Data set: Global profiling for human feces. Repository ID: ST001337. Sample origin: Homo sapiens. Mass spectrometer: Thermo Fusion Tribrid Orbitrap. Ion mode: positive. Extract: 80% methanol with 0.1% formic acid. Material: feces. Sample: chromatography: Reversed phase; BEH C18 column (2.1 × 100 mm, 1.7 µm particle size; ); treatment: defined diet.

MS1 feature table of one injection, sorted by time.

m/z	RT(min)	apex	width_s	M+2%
204.066	1.93	2.8e5	8	-
206.045	1.93	2.3e5	14	-
134.081	1.93	1.9e5	37	-
151.039	1.93	1.0e5	13	-
214.119	1.97	2.1e6	10	-
300.156	1.97	1.6e6	7	-
283.140	1.97	8.2e5	6	-
216.160	1.97	7.6e5	7	-
151.097	1.97	7.2e5	5	-
173.079	1.97	5.9e5	6	-
194.139	1.97	4.7e5	10	-
243.086	1.97	3.4e5	11	-
89.060	1.97	2.9e5	5	-
206.085	1.97	2.9e5	8	-
282.145	1.97	2.6e5	9	-
264.144	1.97	1.8e5	15	-
319.186	1.97	1.6e5	10	-
106.515	1.97	1.6e5	8	-
276.087	1.97	1.6e5	8	-
330.129	1.97	1.3e5	5	-
240.123	1.99	1.8e6	6	-
191.118	1.99	1.5e6	5	-
225.123	1.99	6.6e5	10	-
148.076	1.99	5.8e5	6	-
346.161	1.99	3.8e5	10	-
285.156	1.99	3.1e5	5	-
275.160	1.99	2.9e5	13	-
349.197	1.99	2.8e5	5	-
318.166	1.99	2.7e5	6	-
184.119	1.99	2.2e5	102	-
305.171	1.99	2.1e5	7	-
243.098	1.99	2.1e5	18	-
370.150	1.99	1.8e5	24	-
97.969	1.99	1.7e5	41	-
280.154	1.99	1.7e5	23	-
109.101	1.99	1.5e5	59	-
195.121	1.99	1.4e5	7	-
229.071	1.99	1.3e5	8	-
171.088	1.99	9.8e4	13	-
218.093	2.01	2.7e5	5	-
134.097	2.01	1.9e5	6	-
334.150	2.01	1.7e5	16	-
288.203	2.01	1.7e5	12	-
260.149	2.01	1.7e5	8	-
331.234	2.01	1.5e5	7	-
183.113	2.03	1.1e6	7	-
192.102	2.03	6.7e5	13	-
206.081	2.03	5.0e5	7	-
206.093	2.03	4.9e5	6	-
246.134	2.03	4.6e5	12	-
316.150	2.03	4.1e5	9	-
224.103	2.03	3.4e5	6	-
232.154	2.03	2.5e5	8	-
257.125	2.03	2.3e5	7	-
219.086	2.03	1.1e5	8	-
140.093	2.05	1.2e6	360	-
197.092	2.05	4.6e5	9	-
172.133	2.05	4.4e5	8	-
238.094	2.05	4.0e5	5	-
345.177	2.05	2.6e5	7	-
270.109	2.05	2.0e5	15	-
260.124	2.05	1.5e5	8	-
331.150	2.05	1.4e5	7	-
193.086	2.05	1.0e5	16	-
129.055	2.07	2.2e6	128	-
244.129	2.07	1.4e6	6	-
419.203	2.07	4.3e5	5	-
216.134	2.07	2.4e5	5	-
234.097	2.07	1.6e5	6	-
289.176	2.07	1.4e5	7	-
118.088	2.07	1.3e5	9	-
278.089	2.09	1.8e6	6	-
160.133	2.09	6.2e5	8	-
253.118	2.09	4.3e5	7	-
224.056	2.09	3.5e5	7	-
284.124	2.09	3.1e5	23	-
293.150	2.09	2.5e5	6	-
246.037	2.09	1.9e5	5	-
168.029	2.09	1.5e5	21	-
372.165	2.09	1.2e5	7	-
204.102	2.11	1.7e6	7	-
272.124	2.11	1.7e6	7	-
301.097	2.11	1.7e6	5	-
189.124	2.11	9.9e5	6	-
181.097	2.11	8.9e5	7	-
190.108	2.11	6.3e5	12	-
259.202	2.11	6.1e5	5	-
200.139	2.11	5.8e5	4	-
192.033	2.11	4.4e5	5	-
236.150	2.11	3.8e5	5	-
207.077	2.11	3.6e5	6	-
182.093	2.11	3.3e5	5	-
210.076	2.11	3.2e5	16	-
329.171	2.11	2.8e5	6	-
293.113	2.11	2.8e5	8	-
151.123	2.11	2.6e5	7	-
236.103	2.11	2.4e5	5	-
146.027	2.11	2.4e5	5	-
294.134	2.11	2.3e5	77	-
231.134	2.11	1.9e5	7	-
